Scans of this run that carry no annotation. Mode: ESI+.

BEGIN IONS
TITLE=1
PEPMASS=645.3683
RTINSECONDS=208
645.362 100
133.085 46
177.111 39
144.076 28
643.689 23
188.104 22
221.138 22
643.355 20
166.091 20
283.175 11
175.094 9
178.117 8
89.060 8
232.129 8
END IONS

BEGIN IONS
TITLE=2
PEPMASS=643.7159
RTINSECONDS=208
133.085 100
177.110 60
602.024 42
89.060 36
188.102 28
144.076 28
166.089 24
221.138 23
283.179 20
437.236 15
391.194 14
210.113 14
146.090 13
419.226 12
END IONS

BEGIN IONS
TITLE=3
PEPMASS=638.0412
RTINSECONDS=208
133.084 100
177.113 60
89.059 44
602.023 25
221.136 18
283.173 14
239.151 13
188.105 13
178.115 11
131.065 11
175.097 11
144.074 8
102.067 8
155.102 8
END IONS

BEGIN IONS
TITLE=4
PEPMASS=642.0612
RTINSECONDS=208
133.085 100
177.111 81
602.020 42
283.176 24
221.138 22
166.091 19
89.060 18
144.076 16
131.069 14
146.096 12
603.031 11
349.185 11
175.096 9
180.101 9
END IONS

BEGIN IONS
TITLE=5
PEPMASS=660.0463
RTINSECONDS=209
133.086 100
177.112 73
188.104 55
144.076 45
658.363 44
221.139 39
658.028 37
283.177 28
166.087 23
602.023 22
89.057 22
210.114 20
232.128 19
175.094 18
END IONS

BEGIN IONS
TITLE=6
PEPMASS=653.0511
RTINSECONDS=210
133.085 100
177.112 90
221.139 40
89.059 39
283.175 38
199.090 14
243.122 13
287.147 13
188.106 12
331.172 12
178.117 12
166.090 11
175.097 11
239.146 10
END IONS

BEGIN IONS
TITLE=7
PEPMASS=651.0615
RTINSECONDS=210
133.085 100
177.111 86
221.139 35
89.059 30
283.175 25
175.098 13
134.091 12
481.261 12
199.091 12
166.092 11
209.079 10
437.236 10
303.136 10
349.191 9
END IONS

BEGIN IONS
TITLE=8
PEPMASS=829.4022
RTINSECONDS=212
250.155 100
251.158 16
338.187 14
356.200 13
310.190 10
146.058 8
293.131 6
312.206 5
723.352 5
474.204 4
120.079 4
309.122 3
265.134 3
339.188 2
END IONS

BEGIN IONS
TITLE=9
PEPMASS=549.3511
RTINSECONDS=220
300.183 100
299.176 54
301.186 22
425.266 16
424.260 13
426.273 6
302.189 2
227.154 2
427.277 1
285.157 1
END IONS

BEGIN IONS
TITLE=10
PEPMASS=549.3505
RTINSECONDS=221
300.182 100
299.175 46
549.343 21
301.186 19
425.266 17
424.259 10
426.270 5
302.190 2
227.154 2
285.160 2
END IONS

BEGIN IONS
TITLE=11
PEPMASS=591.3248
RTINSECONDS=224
466.235 100
299.140 40
467.237 31
591.320 15
464.216 11
468.242 10
465.220 9
300.141 9
406.211 6
467.174 4
410.222 4
281.128 4
267.135 3
297.131 3
END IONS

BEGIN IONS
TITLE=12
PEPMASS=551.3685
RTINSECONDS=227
426.276 100
301.191 80
427.279 28
302.194 11
300.180 9
299.178 6
428.283 5
166.086 4
425.265 3
180.098 2
549.342 2
259.181 2
126.089 2
303.159 2
END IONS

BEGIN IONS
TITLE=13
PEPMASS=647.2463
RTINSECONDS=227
462.198 100
337.126 82
615.289 68
490.198 66
216.143 61
99.039 60
464.201 58
108.082 57
123.041 57
645.286 56
204.065 52
644.281 51
449.206 50
492.205 49
END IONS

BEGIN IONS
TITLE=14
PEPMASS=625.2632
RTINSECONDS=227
622.029 100
623.032 35
540.006 17
477.989 7
558.018 5
393.971 4
541.008 4
475.995 4
455.989 3
413.978 3
415.974 3
331.955 2
351.959 2
289.944 2
END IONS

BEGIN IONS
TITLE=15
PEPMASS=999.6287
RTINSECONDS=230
437.305 100
455.317 55
235.133 53
201.163 44
187.146 39
391.301 37
481.292 37
438.308 33
435.291 33
453.300 32
409.312 27
189.163 25
203.180 25
419.297 24
END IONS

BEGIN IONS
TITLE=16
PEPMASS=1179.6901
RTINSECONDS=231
437.305 100
455.315 77
481.297 56
453.298 44
391.302 42
409.311 37
419.292 36
435.288 34
471.308 29
187.148 29
201.164 27
456.321 25
247.171 22
438.310 21
END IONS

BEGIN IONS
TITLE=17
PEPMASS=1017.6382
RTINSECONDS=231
437.303 100
455.313 99
391.299 63
481.292 60
187.147 58
201.163 55
409.306 51
453.300 46
435.287 41
419.293 38
456.321 30
173.133 28
235.131 27
203.181 26
END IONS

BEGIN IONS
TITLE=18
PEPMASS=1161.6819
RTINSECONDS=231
437.304 100
455.315 81
453.298 74
435.288 47
391.301 47
481.292 43
456.320 29
438.306 27
451.289 26
187.149 24
235.136 23
247.169 23
419.296 23
201.166 22
END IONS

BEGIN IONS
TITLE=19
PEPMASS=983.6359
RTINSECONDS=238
437.304 100
391.302 49
187.147 45
201.163 40
455.317 36
438.304 35
419.293 34
465.299 32
439.321 32
203.177 30
189.163 25
456.317 21
175.149 21
191.141 20
END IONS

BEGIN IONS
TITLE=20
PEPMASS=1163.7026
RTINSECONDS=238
437.303 100
455.318 50
187.148 47
438.309 32
419.293 27
420.299 23
391.299 20
191.140 20
456.309 19
173.131 17
201.166 17
155.073 17
233.151 17
363.306 17
END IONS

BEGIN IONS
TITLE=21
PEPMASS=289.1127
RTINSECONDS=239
244.096 100
151.039 30
187.076 24
185.109 24
133.062 11
199.121 11
199.069 11
216.101 10
130.064 10
158.079 8
287.054 8
200.130 8
245.099 8
183.091 7
END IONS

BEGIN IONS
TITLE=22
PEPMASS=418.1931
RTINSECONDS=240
244.095 100
289.130 41
130.063 27
245.098 10
290.132 10
145.101 5
251.179 4
365.283 4
183.116 3
143.084 3
239.180 3
131.067 3
169.104 2
159.115 2
END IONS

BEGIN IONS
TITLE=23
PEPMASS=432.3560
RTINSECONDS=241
414.336 100
415.340 27
412.322 14
273.222 13
255.201 11
162.131 10
413.323 9
134.106 9
198.138 9
161.134 8
274.218 8
253.190 7
159.117 7
145.097 7
END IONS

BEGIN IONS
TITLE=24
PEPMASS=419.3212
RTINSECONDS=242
244.095 100
130.065 34
289.126 24
251.179 16
187.147 13
365.285 11
245.099 11
290.131 10
145.101 10
171.116 10
295.144 10
279.213 8
253.199 8
157.100 8
END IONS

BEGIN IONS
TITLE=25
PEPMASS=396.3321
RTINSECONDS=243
396.327 100
166.159 2
143.089 2
222.106 1
339.229 1
159.121 1
373.969 1
157.100 1
213.168 1
338.218 1
355.219 1
242.107 1
184.164 1
162.809 1
END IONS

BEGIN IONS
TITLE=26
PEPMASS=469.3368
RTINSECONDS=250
201.164 100
199.148 67
187.148 66
159.116 66
405.316 62
133.101 58
145.100 53
203.143 51
213.164 46
173.132 42
107.084 39
185.131 39
119.084 38
219.173 36
END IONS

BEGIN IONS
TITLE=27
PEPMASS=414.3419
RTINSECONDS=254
414.336 100
253.194 28
396.325 22
271.207 15
397.329 9
157.102 8
147.118 6
159.116 4
254.199 4
175.115 4
126.127 3
171.117 3
272.208 3
145.100 3
END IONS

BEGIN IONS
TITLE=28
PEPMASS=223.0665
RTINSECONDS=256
207.033 100
209.013 94
191.000 88
169.035 26
210.010 20
208.032 15
192.003 15
164.985 13
211.021 13
192.995 12
214.984 11
151.025 8
121.089 7
197.009 6
END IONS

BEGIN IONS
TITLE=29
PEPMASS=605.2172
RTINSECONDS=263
480.129 100
481.134 28
315.053 18
479.124 9
126.089 6
406.094 5
482.139 5
605.226 4
463.098 4
481.073 4
312.088 3
478.104 3
328.086 3
462.112 3
END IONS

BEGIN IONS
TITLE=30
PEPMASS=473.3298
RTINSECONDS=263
159.115 100
189.160 96
414.335 68
335.244 66
201.169 56
339.220 53
175.046 52
179.012 52
199.026 51
189.121 49
337.206 46
280.141 45
273.226 45
256.044 43
END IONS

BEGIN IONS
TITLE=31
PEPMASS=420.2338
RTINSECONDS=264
295.144 100
130.064 53
166.085 32
296.148 29
180.102 23
255.149 20
119.047 10
199.121 9
277.140 7
138.090 6
185.101 6
223.123 6
294.143 5
235.121 5
END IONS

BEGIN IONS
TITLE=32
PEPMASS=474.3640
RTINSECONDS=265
273.223 100
414.336 93
255.210 32
161.133 28
415.341 23
149.097 20
385.309 20
274.224 18
396.328 12
456.348 12
163.113 10
131.083 7
159.116 7
397.322 7
END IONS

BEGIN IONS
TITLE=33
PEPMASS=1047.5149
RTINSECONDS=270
429.300 100
430.305 29
591.353 19
411.292 13
315.232 12
295.103 10
592.352 9
145.047 7
163.061 6
297.224 5
241.071 4
325.112 4
412.295 4
573.343 4
END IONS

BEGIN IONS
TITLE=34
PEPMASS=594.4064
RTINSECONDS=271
306.155 100
304.139 54
594.399 52
144.101 36
84.079 15
107.083 14
307.158 12
93.068 9
147.114 9
145.105 8
119.085 8
123.116 8
135.115 7
133.099 6
END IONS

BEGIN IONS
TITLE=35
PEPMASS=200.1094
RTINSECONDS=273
109.051 100
106.064 26
200.107 20
108.044 15
107.071 10
185.081 8
80.048 6
110.054 5
198.087 4
183.068 4
180.080 4
144.084 3
168.059 3
143.072 2
END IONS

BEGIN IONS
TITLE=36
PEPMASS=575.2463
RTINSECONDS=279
450.155 100
330.097 82
451.161 31
331.097 8
575.246 8
332.100 7
452.153 5
572.028 5
148.074 5
270.079 4
304.116 4
183.028 4
131.069 4
305.130 4
END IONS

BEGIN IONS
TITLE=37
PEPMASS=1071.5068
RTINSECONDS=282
1071.495 100
155.072 9
141.057 9
621.177 6
744.363 6
END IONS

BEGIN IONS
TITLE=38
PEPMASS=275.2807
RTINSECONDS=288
256.264 100
106.084 66
230.250 35
257.269 26
102.090 26
88.075 20
212.233 10
98.096 8
146.103 8
137.056 7
131.078 7
102.071 7
116.072 6
END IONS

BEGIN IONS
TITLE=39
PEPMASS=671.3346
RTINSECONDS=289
671.327 100
509.280 11
365.110 5
409.158 3
305.092 2
263.112 2
301.160 2
510.290 2
582.003 2
602.021 2
137.021 2
608.335 2
622.087 2
121.063 2
END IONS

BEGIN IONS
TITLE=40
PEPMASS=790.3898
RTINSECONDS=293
409.163 100
105.068 90
387.179 49
121.064 49
267.122 20
129.054 20
388.182 19
147.064 15
410.164 14
106.074 12
268.134 9
281.099 7
407.269 5
407.235 5
END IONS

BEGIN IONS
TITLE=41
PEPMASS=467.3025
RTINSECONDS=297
467.300 100
365.268 17
389.268 15
407.272 12
255.213 9
295.160 7
397.325 6
323.233 6
381.316 6
399.331 6
165.059 6
161.134 5
203.184 5
273.206 5
END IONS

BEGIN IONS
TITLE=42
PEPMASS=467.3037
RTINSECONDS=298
467.299 100
365.264 18
389.271 12
407.275 9
255.208 7
147.116 6
149.132 5
366.267 5
408.278 5
159.125 5
161.132 5
121.100 5
281.224 5
213.161 4
END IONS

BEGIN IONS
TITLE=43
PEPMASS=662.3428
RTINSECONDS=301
341.188 100
121.064 54
203.119 29
342.191 29
324.183 8
312.159 8
204.124 8
339.205 8
220.118 7
122.067 5
323.176 5
325.188 4
313.167 4
215.119 3
END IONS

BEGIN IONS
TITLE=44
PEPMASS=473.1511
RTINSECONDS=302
473.145 100
203.179 8
161.131 5
165.090 5
471.317 5
333.256 4
222.086 4
361.132 4
87.065 4
273.219 4
247.091 4
362.140 4
406.165 3
229.102 3
END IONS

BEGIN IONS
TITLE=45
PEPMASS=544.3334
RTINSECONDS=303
490.297 100
337.252 98
236.092 71
319.244 47
491.297 44
338.254 43
227.140 35
199.150 34
213.165 24
209.130 21
185.134 20
136.038 19
145.101 18
211.148 18
END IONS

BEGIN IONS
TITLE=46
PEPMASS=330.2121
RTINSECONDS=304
328.321 100
188.165 20
186.223 16
123.043 7
112.075 6
157.064 4
183.073 3
133.064 3
170.152 3
175.075 3
95.049 3
149.063 3
189.170 3
209.093 3
END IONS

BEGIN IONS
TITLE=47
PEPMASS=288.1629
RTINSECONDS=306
135.043 100
138.089 37
136.046 15
161.056 8
152.110 4
105.072 4
149.128 3
135.073 3
177.084 3
84.082 3
161.132 3
137.096 2
159.109 2
END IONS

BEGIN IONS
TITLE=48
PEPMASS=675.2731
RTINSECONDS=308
675.266 100
660.246 12
661.246 9
645.235 5
555.195 5
662.257 4
556.186 3
646.238 3
575.205 3
644.242 3
573.208 3
574.211 2
617.217 2
367.176 2
END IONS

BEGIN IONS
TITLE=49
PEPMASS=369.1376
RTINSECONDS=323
177.054 100
145.028 72
253.086 20
161.059 16
285.112 15
117.032 13
146.032 10
178.056 10
149.058 8
225.090 8
136.051 7
137.059 6
254.093 5
221.060 5
END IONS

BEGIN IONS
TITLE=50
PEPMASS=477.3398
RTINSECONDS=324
141.065 100
417.316 13
304.265 8
475.307 7
165.089 7
151.074 6
418.312 6
133.097 5
105.070 5
142.069 5
95.086 5
109.102 4
188.092 4
178.086 4
END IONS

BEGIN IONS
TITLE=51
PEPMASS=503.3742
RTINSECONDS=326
503.367 100
465.249 18
501.360 13
267.113 6
447.241 6
97.992 6
143.083 6
171.080 6
255.181 5
390.214 5
218.068 5
348.301 5
136.062 5
501.281 5
END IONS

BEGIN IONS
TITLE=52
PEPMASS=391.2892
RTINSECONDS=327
309.257 100
145.101 66
355.263 45
199.147 32
213.163 25
310.260 25
201.164 24
215.179 24
149.132 23
337.253 19
147.117 17
159.116 15
227.179 14
161.133 12
END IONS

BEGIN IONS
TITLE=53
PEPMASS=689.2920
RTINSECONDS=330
689.282 100
658.256 25
671.279 11
659.265 10
657.270 6
660.274 6
672.270 6
674.279 4
602.028 4
540.004 3
645.242 3
557.195 3
377.260 3
556.199 3
END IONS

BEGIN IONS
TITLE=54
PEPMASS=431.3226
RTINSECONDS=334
395.295 100
251.182 68
287.202 56
225.163 40
269.192 40
377.283 34
143.084 34
145.099 34
159.117 32
133.102 31
171.118 31
197.133 30
183.118 30
253.193 30
END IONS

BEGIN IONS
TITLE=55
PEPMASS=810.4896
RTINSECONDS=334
354.119 100
196.098 47
372.129 30
355.123 25
189.167 11
179.071 8
205.190 8
247.162 8
137.130 7
109.103 7
201.165 7
204.184 7
149.134 6
493.279 6
END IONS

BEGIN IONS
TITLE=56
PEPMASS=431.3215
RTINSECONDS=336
395.293 100
269.189 56
133.065 52
377.283 45
145.101 38
157.101 37
169.101 33
171.116 32
183.116 31
159.115 28
287.195 27
360.126 27
251.183 27
235.168 27
END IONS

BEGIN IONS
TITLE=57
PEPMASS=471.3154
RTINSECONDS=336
184.072 100
196.062 79
107.087 74
201.165 73
178.046 72
123.114 71
199.146 48
160.036 42
206.163 37
299.232 36
351.964 36
187.143 35
337.203 35
175.141 35
END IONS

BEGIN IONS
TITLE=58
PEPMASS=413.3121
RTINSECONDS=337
119.084 100
211.146 16
135.079 14
107.084 12
411.331 9
269.188 9
255.207 8
159.114 8
161.130 8
155.086 8
395.286 8
117.064 8
197.130 8
225.162 8
END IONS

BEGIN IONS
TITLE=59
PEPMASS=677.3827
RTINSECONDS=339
261.221 100
243.210 27
335.257 24
353.268 18
262.225 17
173.132 15
149.132 13
135.116 13
121.100 12
163.149 11
109.100 9
187.149 8
159.116 8
107.085 7
END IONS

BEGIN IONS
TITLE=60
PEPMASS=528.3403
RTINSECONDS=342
236.090 100
492.313 83
339.269 80
215.179 65
321.256 57
211.148 36
493.312 35
161.132 31
229.158 30
187.148 27
201.162 26
135.116 26
147.116 26
189.163 24
END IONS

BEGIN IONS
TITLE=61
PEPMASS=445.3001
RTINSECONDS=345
427.284 100
409.274 51
428.287 29
227.143 27
331.227 25
265.159 24
301.179 23
181.122 22
173.095 22
165.126 21
391.263 21
283.170 19
445.295 19
245.153 18
END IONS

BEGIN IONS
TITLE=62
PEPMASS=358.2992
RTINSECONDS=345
85.027 100
356.352 26
299.222 22
144.101 17
105.068 7
129.075 6
168.140 5
147.111 5
197.183 5
109.098 5
103.039 5
87.035 5
119.085 4
END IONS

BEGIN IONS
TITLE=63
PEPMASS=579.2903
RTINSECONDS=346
261.221 100
243.212 35
353.269 20
262.225 18
173.132 14
149.132 13
335.260 13
135.115 12
163.148 9
159.116 8
147.117 7
187.147 7
121.100 6
133.101 6
END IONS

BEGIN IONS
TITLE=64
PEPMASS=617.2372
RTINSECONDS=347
617.232 100
300.990 44
282.980 21
335.187 18
264.964 18
317.183 17
540.009 15
201.008 10
375.029 9
415.974 8
558.010 6
246.977 5
357.017 5
477.986 5
END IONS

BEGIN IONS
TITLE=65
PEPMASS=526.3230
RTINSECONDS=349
309.258 100
355.263 37
145.101 35
310.261 26
337.252 23
149.132 16
199.148 14
201.163 13
215.179 13
213.164 11
356.266 9
147.116 8
245.156 8
319.242 8
END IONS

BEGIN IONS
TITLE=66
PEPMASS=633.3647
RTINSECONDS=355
144.102 100
274.107 64
130.084 59
122.024 51
411.251 47
105.071 41
145.100 41
131.084 38
171.116 31
107.085 31
185.133 31
85.026 30
165.090 29
91.056 28
END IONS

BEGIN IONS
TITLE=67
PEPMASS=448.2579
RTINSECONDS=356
132.011 100
402.246 27
388.224 25
192.032 17
146.027 13
342.224 13
105.068 13
86.006 13
448.257 12
131.018 11
137.061 11
159.114 11
117.070 10
129.066 10
END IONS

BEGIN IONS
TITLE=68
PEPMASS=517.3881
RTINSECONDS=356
517.382 100
515.368 22
487.378 20
264.269 20
252.266 11
515.323 7
135.117 7
184.076 6
449.254 6
141.071 6
202.019 6
488.377 5
330.244 4
144.082 4
END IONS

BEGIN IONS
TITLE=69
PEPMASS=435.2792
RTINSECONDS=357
375.252 100
433.253 72
116.018 31
295.153 29
376.259 25
357.257 22
83.086 21
357.236 19
331.222 19
107.089 19
237.217 18
125.094 17
255.213 17
162.020 16
END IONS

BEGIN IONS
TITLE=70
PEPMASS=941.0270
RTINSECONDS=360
187.108 100
129.101 29
209.090 21
188.107 20
937.650 13
298.136 10
316.152 10
499.290 8
833.452 7
321.242 7
179.118 7
102.049 7
197.169 7
480.171 7
END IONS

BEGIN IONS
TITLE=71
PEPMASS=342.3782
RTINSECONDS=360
342.373 100
202.215 15
193.053 13
186.221 8
240.240 5
124.991 4
184.204 4
166.051 3
END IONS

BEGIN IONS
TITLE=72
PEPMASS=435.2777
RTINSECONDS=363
435.273 100
333.240 21
357.240 10
375.249 10
295.155 9
431.253 7
358.244 4
334.241 4
147.043 4
377.256 3
147.119 3
133.099 3
433.258 2
413.238 2
END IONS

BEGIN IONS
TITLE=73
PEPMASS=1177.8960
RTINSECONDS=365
357.279 100
358.282 25
375.289 16
785.591 9
339.268 6
786.594 4
376.293 4
359.286 3
767.580 2
340.272 2
393.300 1
787.599 1
END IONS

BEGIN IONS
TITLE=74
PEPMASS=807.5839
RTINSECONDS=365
415.282 100
416.286 25
433.292 13
357.279 4
434.296 3
413.265 3
417.289 3
358.284 1
414.271 1
END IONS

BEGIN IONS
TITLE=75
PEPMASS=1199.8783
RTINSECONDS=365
415.282 100
416.285 25
433.293 12
807.572 9
808.577 5
417.289 3
434.297 3
413.267 2
809.582 1
END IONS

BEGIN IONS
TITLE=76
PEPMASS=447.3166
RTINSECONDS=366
315.232 100
411.289 74
429.300 74
297.221 39
187.148 38
173.132 33
133.101 29
447.310 26
279.211 26
185.132 25
159.117 24
316.236 23
430.305 22
333.242 20
END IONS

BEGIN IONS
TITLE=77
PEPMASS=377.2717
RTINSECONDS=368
377.269 100
173.131 19
119.082 14
135.115 14
357.272 14
215.176 14
201.164 13
145.103 11
284.300 11
188.107 10
147.117 10
189.121 10
339.264 10
109.103 9
END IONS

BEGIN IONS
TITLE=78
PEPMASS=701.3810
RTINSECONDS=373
701.371 100
539.319 14
393.258 5
540.327 4
365.105 2
539.267 1
699.368 1
377.258 1
347.106 1
541.320 1
391.243 1
173.081 1
322.171 1
305.102 1
END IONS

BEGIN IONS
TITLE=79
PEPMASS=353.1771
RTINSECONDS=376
307.165 100
353.173 91
135.117 9
308.160 8
101.028 6
243.209 5
263.090 5
261.219 5
93.069 5
149.132 4
END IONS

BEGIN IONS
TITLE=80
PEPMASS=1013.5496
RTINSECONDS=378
353.172 100
354.176 20
371.184 12
683.353 3
355.179 3
307.168 2
372.187 2
394.198 2
684.360 1
END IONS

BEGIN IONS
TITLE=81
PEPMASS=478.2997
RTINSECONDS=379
337.273 100
165.091 23
338.277 15
119.085 11
147.114 9
263.237 9
123.112 7
306.284 6
175.149 6
133.100 5
435.186 5
189.121 5
135.118 5
137.130 5
END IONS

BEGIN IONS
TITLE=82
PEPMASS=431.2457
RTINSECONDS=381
431.241 100
329.213 26
273.219 8
353.220 8
95.085 8
171.116 7
215.176 7
330.214 6
123.113 6
135.075 6
151.081 6
144.098 6
145.101 5
241.194 5
END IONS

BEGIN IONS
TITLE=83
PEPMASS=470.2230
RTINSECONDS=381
257.155 100
163.040 38
175.075 32
189.090 26
196.060 24
201.092 22
258.156 19
229.121 19
187.075 15
205.050 12
178.052 12
163.075 12
229.158 10
219.064 9
END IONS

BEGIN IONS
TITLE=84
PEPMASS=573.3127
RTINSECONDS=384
313.273 100
314.277 23
155.010 16
261.038 4
239.236 4
173.020 3
98.983 3
95.084 3
315.281 2
335.074 2
317.061 2
393.239 1
109.098 1
401.289 1
END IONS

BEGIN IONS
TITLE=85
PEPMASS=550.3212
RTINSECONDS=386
550.315 100
532.303 26
533.307 11
548.295 5
492.310 3
532.197 2
514.288 2
534.305 1
493.323 1
236.092 1
339.267 1
340.273 1
147.115 1
161.130 1
END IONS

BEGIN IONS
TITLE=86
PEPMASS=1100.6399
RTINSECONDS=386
492.311 100
313.275 99
493.314 29
314.276 24
510.320 21
572.298 14
339.268 12
555.291 12
528.335 10
573.302 9
511.323 8
335.079 7
537.286 7
155.009 6
END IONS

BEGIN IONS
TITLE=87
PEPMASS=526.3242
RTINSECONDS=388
492.310 100
339.267 66
236.092 65
215.179 46
337.254 30
321.258 30
229.158 30
493.316 26
211.147 26
213.164 24
201.165 23
161.133 23
154.048 22
218.081 21
END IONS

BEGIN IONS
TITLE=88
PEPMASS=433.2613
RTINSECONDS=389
433.258 100
373.236 26
355.231 16
431.245 11
156.079 9
331.221 8
375.248 7
133.099 6
405.158 6
109.103 6
329.206 6
273.223 5
287.198 5
387.147 5
END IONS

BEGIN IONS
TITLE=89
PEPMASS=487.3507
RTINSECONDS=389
233.153 100
187.147 35
219.136 33
191.177 23
196.060 19
261.180 16
372.257 16
472.304 14
173.132 14
188.150 13
163.149 12
205.201 12
192.183 12
85.028 11
END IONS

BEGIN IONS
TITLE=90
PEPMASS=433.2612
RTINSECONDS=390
433.255 100
431.240 42
264.268 22
329.208 17
331.232 13
355.225 11
109.100 9
175.148 7
367.172 7
159.114 7
373.238 7
133.091 6
91.055 6
147.117 5
END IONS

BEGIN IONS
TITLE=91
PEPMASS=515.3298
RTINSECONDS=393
261.220 100
243.210 32
121.101 29
135.117 25
173.134 24
335.258 21
109.099 20
149.131 20
107.085 19
147.117 17
163.148 16
95.084 16
93.067 16
187.144 16
END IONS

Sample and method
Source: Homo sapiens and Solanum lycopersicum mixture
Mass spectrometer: maXis
Material: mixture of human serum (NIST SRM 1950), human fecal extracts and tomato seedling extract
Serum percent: 0
Extract: 70/30 methanol/water, SPE Oasis HLB
Study: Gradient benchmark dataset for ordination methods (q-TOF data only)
